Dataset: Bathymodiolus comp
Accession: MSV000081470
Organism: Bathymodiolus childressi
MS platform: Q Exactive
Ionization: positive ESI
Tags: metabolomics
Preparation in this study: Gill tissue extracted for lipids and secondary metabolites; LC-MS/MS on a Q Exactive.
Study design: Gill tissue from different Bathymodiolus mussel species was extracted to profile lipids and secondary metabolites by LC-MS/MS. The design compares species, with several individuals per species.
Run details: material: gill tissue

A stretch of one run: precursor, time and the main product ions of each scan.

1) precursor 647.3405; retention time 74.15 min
|peak_mz|rel_int|
|---:|---:|
|59.050|2|
|80.948|11|
|82.945|2|
|90.977|24|
|158.964|14|
|188.929|2|
|198.957|2|
|216.923|6|
|226.951|12|
|647.341|100|

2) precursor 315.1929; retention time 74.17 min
|peak_mz|rel_int|
|---:|---:|
|62.982|7|
|102.949|5|
|163.006|9|
|240.231|9|
|254.212|100|
|254.248|55|
|255.216|7|
|269.267|39|
|270.243|7|
|270.270|6|

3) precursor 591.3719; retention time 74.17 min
|peak_mz|rel_int|
|---:|---:|
|80.948|5|
|89.060|1|
|90.977|18|
|158.964|6|
|216.922|5|
|226.952|6|
|294.955|1|
|515.047|1|
|545.357|5|
|591.372|100|

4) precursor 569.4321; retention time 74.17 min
|peak_mz|rel_int|
|---:|---:|
|62.982|8|
|80.948|37|
|82.946|32|
|90.977|100|
|158.964|69|
|216.923|8|
|226.951|42|
|228.956|10|
|383.169|11|
|489.290|12|

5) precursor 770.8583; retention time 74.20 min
|peak_mz|rel_int|
|---:|---:|
|80.948|11|
|90.977|36|
|158.964|32|
|184.073|38|
|216.922|20|
|226.952|100|
|468.739|35|
|482.754|77|
|496.770|63|
|572.822|13|

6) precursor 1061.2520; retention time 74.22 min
|peak_mz|rel_int|
|---:|---:|
|80.948|2|
|90.977|9|
|158.964|7|
|167.979|1|
|216.923|4|
|226.952|7|
|796.513|1|
|798.529|1|
|924.143|1|
|1061.251|100|

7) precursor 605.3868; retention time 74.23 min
|peak_mz|rel_int|
|---:|---:|
|80.948|8|
|90.977|7|
|128.954|1|
|158.964|5|
|206.894|4|
|216.923|12|
|226.952|4|
|405.873|1|
|605.387|100|

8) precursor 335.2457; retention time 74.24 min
|peak_mz|rel_int|
|---:|---:|
|62.982|17|
|80.948|17|
|90.977|21|
|201.865|12|
|219.875|22|
|238.217|65|
|254.887|11|
|274.193|100|
|303.141|32|
|308.808|14|

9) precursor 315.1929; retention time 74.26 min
|peak_mz|rel_int|
|---:|---:|
|90.977|6|
|102.949|7|
|163.006|7|
|240.233|6|
|254.212|100|
|254.248|48|
|255.157|6|
|255.214|9|
|269.267|38|
|308.807|5|

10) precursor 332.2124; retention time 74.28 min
|peak_mz|rel_int|
|---:|---:|
|80.948|1|
|98.985|4|
|103.956|1|
|268.263|3|
|269.267|8|
|270.270|27|
|271.273|3|
|322.902|1|
|332.212|100|

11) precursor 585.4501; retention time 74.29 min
|peak_mz|rel_int|
|---:|---:|
|80.948|43|
|90.977|100|
|158.964|38|
|216.922|21|
|226.952|21|
|323.833|18|
|336.806|16|
|395.892|16|
|397.905|54|
|439.915|20|

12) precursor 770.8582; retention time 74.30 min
|peak_mz|rel_int|
|---:|---:|
|90.977|46|
|158.964|35|
|184.073|41|
|216.923|25|
|226.951|100|
|307.134|12|
|468.739|32|
|482.755|88|
|496.770|59|
|572.820|14|

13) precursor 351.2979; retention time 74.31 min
|peak_mz|rel_int|
|---:|---:|
|139.015|10|
|196.975|3|
|272.981|6|
|274.979|12|
|290.245|100|
|291.249|7|
|336.274|5|
|351.298|11|

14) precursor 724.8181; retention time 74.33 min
|peak_mz|rel_int|
|---:|---:|
|80.948|32|
|90.977|78|
|158.964|42|
|216.923|32|
|226.951|49|
|454.721|54|
|468.738|100|
|482.754|94|
|504.781|36|
|576.705|38|

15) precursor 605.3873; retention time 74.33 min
|peak_mz|rel_int|
|---:|---:|
|62.982|1|
|80.948|6|
|90.977|9|
|128.953|1|
|158.964|5|
|206.894|2|
|216.923|11|
|226.952|4|
|545.366|1|
|605.387|100|

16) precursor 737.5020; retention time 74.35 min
|peak_mz|rel_int|
|---:|---:|
|80.948|7|
|90.977|17|
|120.967|2|
|146.982|2|
|158.964|9|
|198.976|4|
|216.924|6|
|226.951|9|
|339.161|2|
|737.503|100|

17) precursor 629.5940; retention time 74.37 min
|peak_mz|rel_int|
|---:|---:|
|80.948|26|
|90.977|54|
|158.964|29|
|216.922|21|
|226.952|46|
|240.232|100|
|268.264|91|
|301.141|24|
|301.285|36|
|329.317|27|

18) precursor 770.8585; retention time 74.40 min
|peak_mz|rel_int|
|---:|---:|
|90.977|35|
|158.964|29|
|184.074|37|
|216.922|20|
|226.952|100|
|468.737|33|
|481.757|11|
|482.754|87|
|496.770|59|
|572.821|13|

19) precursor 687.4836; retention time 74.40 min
|peak_mz|rel_int|
|---:|---:|
|80.948|9|
|82.946|3|
|90.977|22|
|151.986|4|
|158.964|14|
|169.996|20|
|216.923|12|
|218.919|9|
|226.951|14|
|687.482|100|

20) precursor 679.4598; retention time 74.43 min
|peak_mz|rel_int|
|---:|---:|
|80.948|4|
|90.977|8|
|158.964|4|
|226.951|4|
|528.686|5|
|548.674|3|
|562.690|8|
|576.708|10|
|578.688|3|
|679.460|100|

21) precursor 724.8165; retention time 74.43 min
|peak_mz|rel_int|
|---:|---:|
|90.977|70|
|158.964|36|
|226.952|48|
|454.722|64|
|468.739|100|
|482.754|100|
|504.781|32|
|544.789|24|
|562.692|34|
|576.704|36|

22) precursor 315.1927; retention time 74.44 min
|peak_mz|rel_int|
|---:|---:|
|102.949|8|
|116.964|5|
|144.995|5|
|163.006|10|
|240.233|9|
|254.212|100|
|254.248|55|
|255.215|7|
|268.264|5|
|269.267|41|

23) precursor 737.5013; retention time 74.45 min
|peak_mz|rel_int|
|---:|---:|
|80.948|5|
|82.945|1|
|90.977|15|
|146.982|2|
|158.964|8|
|184.074|1|
|216.923|7|
|226.952|8|
|595.470|1|
|737.503|100|

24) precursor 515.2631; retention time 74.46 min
|peak_mz|rel_int|
|---:|---:|
|59.050|5|
|90.977|14|
|107.967|4|
|158.964|7|
|226.952|3|
|311.125|4|
|395.315|4|
|398.747|4|
|412.760|3|
|515.263|100|

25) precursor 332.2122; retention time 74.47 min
|peak_mz|rel_int|
|---:|---:|
|80.948|1|
|98.985|4|
|268.264|4|
|269.267|8|
|270.270|30|
|271.273|3|
|322.901|1|
|332.212|100|

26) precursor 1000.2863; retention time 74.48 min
|peak_mz|rel_int|
|---:|---:|
|80.949|5|
|90.977|22|
|158.964|14|
|167.981|2|
|216.923|10|
|226.951|16|
|687.484|2|
|796.514|8|
|914.925|2|
|1000.287|100|

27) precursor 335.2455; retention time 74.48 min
|peak_mz|rel_int|
|---:|---:|
|62.983|21|
|80.948|20|
|90.977|15|
|201.865|10|
|219.876|25|
|238.217|71|
|250.894|11|
|274.193|100|
|303.141|33|
|308.808|13|

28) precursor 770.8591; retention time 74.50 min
|peak_mz|rel_int|
|---:|---:|
|80.948|14|
|90.977|38|
|158.964|28|
|184.074|40|
|216.923|18|
|226.952|100|
|468.738|28|
|482.754|83|
|496.770|61|
|572.823|16|

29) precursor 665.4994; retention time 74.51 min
|peak_mz|rel_int|
|---:|---:|
|90.977|14|
|130.003|19|
|148.013|100|
|198.957|7|
|226.952|10|
|540.475|59|
|541.476|9|
|548.677|8|
|558.486|75|
|559.488|12|

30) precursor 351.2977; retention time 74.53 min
|peak_mz|rel_int|
|---:|---:|
|139.015|7|
|272.982|8|
|274.979|13|
|290.245|100|
|291.248|10|
|292.261|4|
|336.274|6|
|351.297|14|

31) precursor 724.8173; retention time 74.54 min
|peak_mz|rel_int|
|---:|---:|
|90.977|63|
|158.964|31|
|216.922|27|
|226.952|36|
|454.723|56|
|468.739|99|
|482.754|100|
|504.781|29|
|562.692|26|
|576.707|40|

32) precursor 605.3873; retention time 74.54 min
|peak_mz|rel_int|
|---:|---:|
|62.982|1|
|80.948|6|
|82.946|1|
|90.977|9|
|158.964|5|
|206.893|3|
|216.923|12|
|222.899|1|
|226.951|3|
|605.387|100|

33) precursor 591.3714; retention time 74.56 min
|peak_mz|rel_int|
|---:|---:|
|80.948|6|
|82.945|2|
|90.977|16|
|158.964|7|
|216.923|6|
|226.952|8|
|336.803|1|
|387.011|1|
|545.364|4|
|591.373|100|

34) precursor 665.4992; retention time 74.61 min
|peak_mz|rel_int|
|---:|---:|
|90.977|15|
|130.003|22|
|148.013|100|
|158.964|8|
|198.957|9|
|226.951|10|
|540.476|56|
|541.477|9|
|558.486|73|
|559.490|11|

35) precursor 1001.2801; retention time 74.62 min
|peak_mz|rel_int|
|---:|---:|
|80.948|36|
|90.977|100|
|158.964|63|
|167.980|9|
|216.922|38|
|226.951|68|
|687.475|8|
|796.519|26|
|963.464|8|
|1001.279|99|

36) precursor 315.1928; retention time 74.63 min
|peak_mz|rel_int|
|---:|---:|
|62.983|8|
|102.949|7|
|144.995|7|
|163.006|9|
|240.231|8|
|254.212|100|
|254.248|55|
|255.157|7|
|269.267|38|
|270.243|9|

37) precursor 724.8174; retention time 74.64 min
|peak_mz|rel_int|
|---:|---:|
|90.977|45|
|158.964|33|
|216.923|25|
|226.951|42|
|454.724|53|
|468.738|98|
|482.754|100|
|504.777|31|
|576.704|26|
|590.724|28|

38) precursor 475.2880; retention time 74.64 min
|peak_mz|rel_int|
|---:|---:|
|80.948|2|
|90.977|4|
|107.049|3|
|149.060|1|
|261.888|1|
|294.958|1|
|322.953|3|
|339.159|5|
|429.282|6|
|475.283|100|

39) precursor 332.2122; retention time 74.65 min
|peak_mz|rel_int|
|---:|---:|
|80.948|1|
|98.985|3|
|268.263|3|
|269.267|8|
|270.270|29|
|271.273|3|
|272.221|1|
|322.902|1|
|332.212|100|

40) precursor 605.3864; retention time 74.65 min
|peak_mz|rel_int|
|---:|---:|
|70.906|1|
|80.948|7|
|90.977|6|
|128.953|1|
|158.964|4|
|192.233|1|
|206.893|2|
|216.923|13|
|226.952|3|
|605.387|100|

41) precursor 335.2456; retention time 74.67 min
|peak_mz|rel_int|
|---:|---:|
|62.982|21|
|80.948|19|
|90.977|19|
|219.875|29|
|238.217|66|
|250.895|12|
|254.888|11|
|274.193|100|
|303.141|34|
|308.808|11|

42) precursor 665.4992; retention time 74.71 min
|peak_mz|rel_int|
|---:|---:|
|90.977|16|
|130.003|23|
|148.013|100|
|198.957|11|
|226.951|13|
|540.475|60|
|541.479|7|
|548.676|8|
|558.486|84|
|559.487|11|

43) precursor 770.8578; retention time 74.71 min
|peak_mz|rel_int|
|---:|---:|
|90.977|34|
|158.964|29|
|184.073|33|
|216.923|16|
|226.951|100|
|468.738|38|
|482.754|96|
|496.769|76|
|498.751|15|
|516.760|15|

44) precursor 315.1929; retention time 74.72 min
|peak_mz|rel_int|
|---:|---:|
|62.982|7|
|102.949|7|
|163.006|7|
|240.233|7|
|254.212|100|
|254.248|53|
|255.157|6|
|255.213|8|
|269.267|40|
|270.243|7|

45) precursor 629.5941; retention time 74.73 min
|peak_mz|rel_int|
|---:|---:|
|80.948|22|
|90.977|58|
|158.964|26|
|216.922|23|
|226.952|36|
|240.232|84|
|268.263|100|
|301.141|20|
|301.285|38|
|329.317|21|

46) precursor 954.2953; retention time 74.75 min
|peak_mz|rel_int|
|---:|---:|
|90.977|64|
|158.965|52|
|216.923|52|
|226.952|73|
|608.764|30|
|609.260|52|
|609.757|100|
|610.261|85|
|610.754|64|
|611.255|35|

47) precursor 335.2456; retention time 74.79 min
|peak_mz|rel_int|
|---:|---:|
|62.982|21|
|80.949|17|
|90.977|18|
|201.865|12|
|219.876|25|
|238.217|64|
|250.894|11|
|274.193|100|
|303.141|37|
|308.808|13|

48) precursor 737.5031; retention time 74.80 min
|peak_mz|rel_int|
|---:|---:|
|80.949|6|
|82.946|2|
|90.977|13|
|120.967|1|
|146.982|2|
|158.964|8|
|198.974|2|
|216.923|6|
|226.952|9|
|737.502|100|

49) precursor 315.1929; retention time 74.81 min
|peak_mz|rel_int|
|---:|---:|
|102.949|8|
|144.995|6|
|163.005|9|
|240.232|9|
|254.212|100|
|254.248|51|
|255.214|6|
|268.263|7|
|269.267|37|
|270.243|8|

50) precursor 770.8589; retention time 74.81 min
|peak_mz|rel_int|
|---:|---:|
|90.977|31|
|158.964|28|
|184.074|31|
|216.923|16|
|226.952|88|
|468.739|43|
|482.754|100|
|496.770|77|
|498.747|13|
|572.817|15|

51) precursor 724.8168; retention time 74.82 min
|peak_mz|rel_int|
|---:|---:|
|90.977|61|
|226.951|43|
|454.722|68|
|468.739|100|
|482.754|96|
|504.781|33|
|556.718|23|
|562.691|26|
|576.708|38|
|590.723|23|

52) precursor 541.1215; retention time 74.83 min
|peak_mz|rel_int|
|---:|---:|
|59.050|11|
|80.948|16|
|82.945|5|
|90.977|25|
|101.060|5|
|158.964|5|
|200.953|9|
|218.919|5|
|355.137|11|
|541.121|100|

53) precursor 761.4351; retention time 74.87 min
|peak_mz|rel_int|
|---:|---:|
|80.948|8|
|90.977|17|
|158.964|14|
|198.974|100|
|216.923|33|
|216.984|10|
|226.951|50|
|487.243|6|
|509.225|6|
|761.434|22|

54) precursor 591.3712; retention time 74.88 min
|peak_mz|rel_int|
|---:|---:|
|80.948|5|
|90.977|12|
|158.963|6|
|216.922|6|
|218.918|1|
|226.951|7|
|423.885|1|
|429.276|1|
|545.360|5|
|591.370|100|

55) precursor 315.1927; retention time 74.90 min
|peak_mz|rel_int|
|---:|---:|
|62.982|6|
|84.081|6|
|102.949|7|
|163.006|7|
|254.212|100|
|254.248|55|
|255.213|7|
|268.264|6|
|269.267|38|
|270.243|10|

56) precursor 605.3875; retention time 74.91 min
|peak_mz|rel_int|
|---:|---:|
|80.948|6|
|82.945|1|
|90.977|7|
|128.954|1|
|158.964|3|
|206.894|3|
|216.922|13|
|226.952|4|
|301.092|1|
|605.387|100|

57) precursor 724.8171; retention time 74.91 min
|peak_mz|rel_int|
|---:|---:|
|90.977|56|
|158.964|32|
|226.951|47|
|454.722|55|
|468.738|99|
|482.754|100|
|502.747|25|
|504.778|31|
|562.689|32|
|576.709|38|

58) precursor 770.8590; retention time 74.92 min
|peak_mz|rel_int|
|---:|---:|
|90.977|34|
|158.964|26|
|184.073|32|
|216.923|20|
|226.952|100|
|307.135|16|
|468.738|39|
|482.754|81|
|496.770|70|
|572.822|13|

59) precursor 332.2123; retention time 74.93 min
|peak_mz|rel_int|
|---:|---:|
|80.948|1|
|98.985|3|
|103.956|1|
|268.263|3|
|269.267|8|
|270.270|30|
|271.273|3|
|322.903|1|
|332.212|100|

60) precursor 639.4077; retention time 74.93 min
|peak_mz|rel_int|
|---:|---:|
|62.983|4|
|80.948|21|
|82.946|2|
|90.977|29|
|158.964|17|
|216.922|15|
|226.951|18|
|240.967|3|
|309.205|3|
|639.407|100|
